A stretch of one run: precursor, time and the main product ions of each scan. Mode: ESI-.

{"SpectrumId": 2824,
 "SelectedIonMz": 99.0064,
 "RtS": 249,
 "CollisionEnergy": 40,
 "peaks": [[56.972, 43], [59.014, 999], [71.014, 61], [99.008, 49]]}

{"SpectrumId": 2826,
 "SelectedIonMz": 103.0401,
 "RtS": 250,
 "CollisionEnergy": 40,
 "peaks": [[59.014, 999], [103.040, 430]]}

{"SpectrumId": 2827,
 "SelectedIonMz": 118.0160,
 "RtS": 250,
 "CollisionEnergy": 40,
 "peaks": [[72.009, 61], [74.025, 999], [118.016, 57]]}

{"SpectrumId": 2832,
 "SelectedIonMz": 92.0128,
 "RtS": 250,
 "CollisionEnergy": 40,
 "peaks": [[65.014, 604], [66.010, 999]]}

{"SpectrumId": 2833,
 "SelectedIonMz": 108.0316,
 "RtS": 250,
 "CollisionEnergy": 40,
 "peaks": [[66.010, 910], [108.032, 999]]}

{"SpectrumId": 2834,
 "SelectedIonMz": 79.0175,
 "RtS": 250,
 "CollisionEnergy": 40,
 "peaks": [[54.499, 85], [75.529, 90], [79.018, 999]]}

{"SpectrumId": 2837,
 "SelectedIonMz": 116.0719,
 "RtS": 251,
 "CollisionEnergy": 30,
 "peaks": [[51.250, 52], [116.072, 999]]}

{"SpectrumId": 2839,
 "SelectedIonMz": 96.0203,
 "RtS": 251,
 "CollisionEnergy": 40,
 "peaks": [[54.570, 22], [62.138, 21], [79.117, 23], [82.462, 21], [96.020, 999]]}

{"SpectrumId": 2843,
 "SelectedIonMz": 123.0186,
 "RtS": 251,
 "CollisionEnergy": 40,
 "peaks": [[76.636, 96], [79.957, 999], [123.019, 550]]}

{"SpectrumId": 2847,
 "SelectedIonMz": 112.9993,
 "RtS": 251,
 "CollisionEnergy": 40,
 "peaks": [[68.996, 999], [85.017, 180], [112.999, 920]]}

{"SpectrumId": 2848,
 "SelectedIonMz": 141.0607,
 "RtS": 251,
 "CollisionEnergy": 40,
 "peaks": [[59.014, 999]]}

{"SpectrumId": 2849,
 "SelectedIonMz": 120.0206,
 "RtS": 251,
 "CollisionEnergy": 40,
 "peaks": [[66.010, 134], [93.021, 999]]}

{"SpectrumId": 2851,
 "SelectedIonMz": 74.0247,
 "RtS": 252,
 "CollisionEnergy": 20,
 "peaks": [[73.067, 24], [74.025, 999]]}

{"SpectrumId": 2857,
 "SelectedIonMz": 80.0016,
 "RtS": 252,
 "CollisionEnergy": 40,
 "peaks": [[79.957, 217], [80.002, 999]]}

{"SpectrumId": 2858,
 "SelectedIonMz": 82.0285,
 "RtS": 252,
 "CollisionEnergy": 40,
 "peaks": [[54.440, 121], [59.684, 117], [61.788, 113], [68.054, 117], [73.432, 137], [77.194, 118], [79.122, 122], [82.029, 999]]}

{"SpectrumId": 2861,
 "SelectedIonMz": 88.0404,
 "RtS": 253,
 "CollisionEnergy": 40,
 "peaks": [[88.040, 999]]}

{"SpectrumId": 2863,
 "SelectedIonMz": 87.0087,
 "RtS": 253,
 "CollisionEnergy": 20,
 "peaks": [[59.385, 346], [87.009, 999]]}

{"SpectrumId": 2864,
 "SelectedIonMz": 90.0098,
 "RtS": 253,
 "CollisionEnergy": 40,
 "peaks": [[89.925, 218], [90.010, 999], [90.028, 889]]}

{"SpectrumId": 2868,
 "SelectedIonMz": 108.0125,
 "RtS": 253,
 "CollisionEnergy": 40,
 "peaks": [[63.962, 999], [64.970, 122], [108.013, 119]]}

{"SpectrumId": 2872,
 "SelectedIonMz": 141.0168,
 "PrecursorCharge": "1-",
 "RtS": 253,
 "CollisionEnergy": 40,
 "peaks": [[59.014, 996], [60.017, 119], [61.018, 999]]}

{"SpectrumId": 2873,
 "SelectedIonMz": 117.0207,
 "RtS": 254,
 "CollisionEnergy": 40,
 "peaks": [[59.014, 67], [74.025, 107], [90.010, 86], [99.926, 92], [117.021, 999]]}

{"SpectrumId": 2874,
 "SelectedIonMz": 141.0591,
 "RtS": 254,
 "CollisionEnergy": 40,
 "peaks": [[59.014, 999]]}

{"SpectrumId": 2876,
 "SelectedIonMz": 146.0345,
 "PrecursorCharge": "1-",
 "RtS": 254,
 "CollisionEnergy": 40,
 "peaks": [[63.962, 999]]}

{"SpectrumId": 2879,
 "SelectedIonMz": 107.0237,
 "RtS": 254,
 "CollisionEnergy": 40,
 "peaks": [[63.962, 999], [64.970, 120], [107.024, 81]]}

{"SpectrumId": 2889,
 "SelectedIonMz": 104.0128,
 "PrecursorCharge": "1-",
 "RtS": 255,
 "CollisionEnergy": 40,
 "peaks": [[52.777, 44], [54.346, 38], [74.400, 44], [104.013, 999]]}

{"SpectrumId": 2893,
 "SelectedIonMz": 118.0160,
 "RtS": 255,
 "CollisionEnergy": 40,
 "peaks": [[72.009, 64], [74.025, 999], [90.010, 48], [118.016, 152]]}

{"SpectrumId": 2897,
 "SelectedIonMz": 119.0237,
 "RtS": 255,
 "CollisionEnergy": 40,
 "peaks": [[60.975, 103], [66.010, 209], [74.025, 101], [75.028, 104], [76.970, 999], [92.013, 55], [93.021, 47], [94.981, 172], [101.006, 129]]}

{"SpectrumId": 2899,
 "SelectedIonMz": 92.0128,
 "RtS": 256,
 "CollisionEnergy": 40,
 "peaks": [[65.015, 921], [66.010, 999], [87.948, 209], [92.013, 319]]}

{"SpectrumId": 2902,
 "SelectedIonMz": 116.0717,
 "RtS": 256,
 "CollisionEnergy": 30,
 "peaks": [[54.958, 32], [116.072, 999]]}

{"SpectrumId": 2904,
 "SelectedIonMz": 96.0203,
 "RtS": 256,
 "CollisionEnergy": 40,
 "peaks": [[63.432, 19], [64.619, 22], [96.020, 999]]}

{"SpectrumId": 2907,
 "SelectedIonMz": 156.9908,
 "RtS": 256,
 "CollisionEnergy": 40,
 "peaks": [[59.014, 999]]}

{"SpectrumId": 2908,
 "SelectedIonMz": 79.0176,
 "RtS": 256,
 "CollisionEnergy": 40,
 "peaks": [[78.919, 237], [78.959, 441], [79.018, 999]]}

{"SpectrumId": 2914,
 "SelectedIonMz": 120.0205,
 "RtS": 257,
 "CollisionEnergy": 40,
 "peaks": [[66.010, 141], [77.969, 44], [79.957, 58], [93.021, 999]]}

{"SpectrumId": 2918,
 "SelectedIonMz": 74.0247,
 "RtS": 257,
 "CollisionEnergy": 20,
 "peaks": [[64.554, 18], [74.025, 999]]}

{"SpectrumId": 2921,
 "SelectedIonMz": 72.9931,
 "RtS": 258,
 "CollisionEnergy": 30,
 "peaks": [[72.993, 98], [73.030, 999]]}

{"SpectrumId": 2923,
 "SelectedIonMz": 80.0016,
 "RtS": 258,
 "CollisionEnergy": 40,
 "peaks": [[60.125, 21], [80.002, 999]]}

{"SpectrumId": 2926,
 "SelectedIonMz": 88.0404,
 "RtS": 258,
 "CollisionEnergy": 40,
 "peaks": [[88.040, 999]]}

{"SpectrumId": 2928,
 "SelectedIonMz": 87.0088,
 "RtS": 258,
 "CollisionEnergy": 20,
 "peaks": [[57.992, 113], [60.315, 111], [87.009, 999]]}

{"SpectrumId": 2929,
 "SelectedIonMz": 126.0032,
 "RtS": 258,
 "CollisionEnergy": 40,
 "peaks": [[59.014, 61], [81.953, 585], [94.007, 37], [126.003, 999]]}

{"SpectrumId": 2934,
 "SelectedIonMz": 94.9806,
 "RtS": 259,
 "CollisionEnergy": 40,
 "peaks": [[68.015, 130], [76.970, 999], [94.981, 931]]}

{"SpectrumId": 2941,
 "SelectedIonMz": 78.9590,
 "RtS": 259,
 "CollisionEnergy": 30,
 "peaks": [[50.931, 209], [53.975, 189], [58.107, 203], [59.489, 189], [78.959, 999]]}

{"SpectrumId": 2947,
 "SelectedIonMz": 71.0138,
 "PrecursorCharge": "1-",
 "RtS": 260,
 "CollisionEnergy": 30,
 "peaks": [[71.014, 999]]}

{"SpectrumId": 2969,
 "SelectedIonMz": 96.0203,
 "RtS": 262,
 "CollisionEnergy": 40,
 "peaks": [[53.213, 18], [53.687, 20], [58.910, 20], [66.680, 20], [86.991, 21], [96.020, 999]]}

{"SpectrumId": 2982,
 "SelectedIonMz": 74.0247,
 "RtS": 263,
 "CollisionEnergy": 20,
 "peaks": [[74.025, 999]]}

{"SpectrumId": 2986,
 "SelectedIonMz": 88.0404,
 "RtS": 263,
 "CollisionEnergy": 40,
 "peaks": [[71.918, 11], [88.040, 999]]}

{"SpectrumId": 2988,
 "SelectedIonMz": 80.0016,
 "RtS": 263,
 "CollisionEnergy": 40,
 "peaks": [[67.422, 22], [70.944, 28], [80.002, 999]]}

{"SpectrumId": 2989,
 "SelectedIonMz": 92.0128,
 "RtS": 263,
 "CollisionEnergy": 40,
 "peaks": [[65.015, 589], [66.010, 999]]}

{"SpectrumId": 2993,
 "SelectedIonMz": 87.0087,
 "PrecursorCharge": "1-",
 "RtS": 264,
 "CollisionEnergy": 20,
 "peaks": [[59.014, 63], [87.009, 999]]}

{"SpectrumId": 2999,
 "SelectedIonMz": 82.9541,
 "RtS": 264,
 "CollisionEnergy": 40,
 "peaks": [[55.019, 128], [82.954, 999]]}

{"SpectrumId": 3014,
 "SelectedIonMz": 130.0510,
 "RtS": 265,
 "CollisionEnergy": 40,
 "peaks": [[88.040, 703], [130.051, 999]]}

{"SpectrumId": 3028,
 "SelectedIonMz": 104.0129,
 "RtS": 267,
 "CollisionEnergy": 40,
 "peaks": [[62.639, 56], [70.868, 55], [83.518, 48], [104.013, 999]]}

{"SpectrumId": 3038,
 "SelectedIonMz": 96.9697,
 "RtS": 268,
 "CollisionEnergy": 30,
 "peaks": [[78.959, 999], [90.897, 161], [90.918, 182], [96.970, 901]]}

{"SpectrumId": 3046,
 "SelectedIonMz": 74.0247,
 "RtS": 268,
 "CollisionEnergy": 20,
 "peaks": [[74.025, 999]]}

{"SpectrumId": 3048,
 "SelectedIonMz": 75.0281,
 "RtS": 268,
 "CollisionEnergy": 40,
 "peaks": [[56.303, 21], [57.252, 15], [59.489, 15], [75.028, 999]]}

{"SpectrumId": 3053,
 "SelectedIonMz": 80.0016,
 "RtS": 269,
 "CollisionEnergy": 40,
 "peaks": [[77.307, 21], [80.002, 999]]}

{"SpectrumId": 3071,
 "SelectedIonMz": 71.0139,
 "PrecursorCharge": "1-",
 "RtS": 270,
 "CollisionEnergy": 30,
 "peaks": [[60.971, 7], [71.014, 999]]}

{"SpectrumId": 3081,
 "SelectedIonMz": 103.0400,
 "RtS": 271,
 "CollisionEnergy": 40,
 "peaks": [[59.014, 999], [103.040, 401]]}

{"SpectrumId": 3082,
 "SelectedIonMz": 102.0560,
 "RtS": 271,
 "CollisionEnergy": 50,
 "peaks": [[58.550, 524], [102.056, 999]]}

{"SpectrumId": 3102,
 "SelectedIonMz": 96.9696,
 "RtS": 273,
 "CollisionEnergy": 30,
 "peaks": [[60.051, 154], [60.896, 157], [78.959, 999], [96.970, 499]]}

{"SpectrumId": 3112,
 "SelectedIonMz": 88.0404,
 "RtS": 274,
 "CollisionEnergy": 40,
 "peaks": [[73.423, 14], [88.040, 999]]}

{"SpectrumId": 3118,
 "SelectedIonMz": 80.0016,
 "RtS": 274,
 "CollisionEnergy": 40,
 "peaks": [[79.958, 42], [80.002, 999]]}

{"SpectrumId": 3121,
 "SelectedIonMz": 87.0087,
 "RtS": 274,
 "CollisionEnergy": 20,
 "peaks": [[59.014, 60], [87.009, 999]]}

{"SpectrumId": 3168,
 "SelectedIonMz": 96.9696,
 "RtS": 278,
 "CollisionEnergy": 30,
 "peaks": [[78.959, 999], [96.970, 384]]}

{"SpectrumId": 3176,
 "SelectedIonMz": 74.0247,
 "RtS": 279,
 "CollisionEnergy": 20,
 "peaks": [[74.025, 999]]}

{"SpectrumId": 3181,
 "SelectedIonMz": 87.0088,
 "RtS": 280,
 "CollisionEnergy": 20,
 "peaks": [[59.014, 42], [87.009, 999]]}

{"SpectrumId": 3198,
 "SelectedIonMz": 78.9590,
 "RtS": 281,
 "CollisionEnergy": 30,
 "peaks": [[78.919, 184], [78.959, 999], [79.018, 753]]}

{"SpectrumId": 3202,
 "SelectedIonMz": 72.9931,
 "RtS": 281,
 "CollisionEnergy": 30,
 "peaks": [[50.602, 182], [72.993, 999]]}

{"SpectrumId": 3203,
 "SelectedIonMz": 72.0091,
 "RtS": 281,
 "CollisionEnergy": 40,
 "peaks": [[72.009, 999]]}

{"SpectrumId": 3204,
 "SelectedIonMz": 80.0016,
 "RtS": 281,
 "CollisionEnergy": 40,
 "peaks": [[52.472, 19], [56.977, 22], [80.002, 999]]}

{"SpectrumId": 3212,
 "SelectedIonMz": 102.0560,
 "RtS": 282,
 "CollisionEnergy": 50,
 "peaks": [[60.296, 189], [62.329, 172], [87.921, 173], [102.056, 999]]}

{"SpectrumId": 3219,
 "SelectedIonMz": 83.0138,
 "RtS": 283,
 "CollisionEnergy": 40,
 "peaks": [[55.019, 632], [83.014, 999]]}

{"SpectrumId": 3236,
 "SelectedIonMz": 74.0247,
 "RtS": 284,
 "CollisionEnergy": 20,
 "peaks": [[74.025, 999]]}

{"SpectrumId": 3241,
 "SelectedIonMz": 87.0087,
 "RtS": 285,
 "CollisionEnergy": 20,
 "peaks": [[59.014, 35], [87.009, 999]]}

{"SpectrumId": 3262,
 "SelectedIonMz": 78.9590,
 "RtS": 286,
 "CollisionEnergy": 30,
 "peaks": [[63.657, 37], [68.384, 31], [78.959, 999]]}

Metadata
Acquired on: Thermo Orbitrap Exploris 120
Preparation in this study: Colon (25 mg) homogenised in cold 80% methanol, dried, reconstituted; HILIC ( Premier ZHILIC) on Orbitrap Exploris 120, negative ESI, m/z 70-1050, pooled QC runs.
Run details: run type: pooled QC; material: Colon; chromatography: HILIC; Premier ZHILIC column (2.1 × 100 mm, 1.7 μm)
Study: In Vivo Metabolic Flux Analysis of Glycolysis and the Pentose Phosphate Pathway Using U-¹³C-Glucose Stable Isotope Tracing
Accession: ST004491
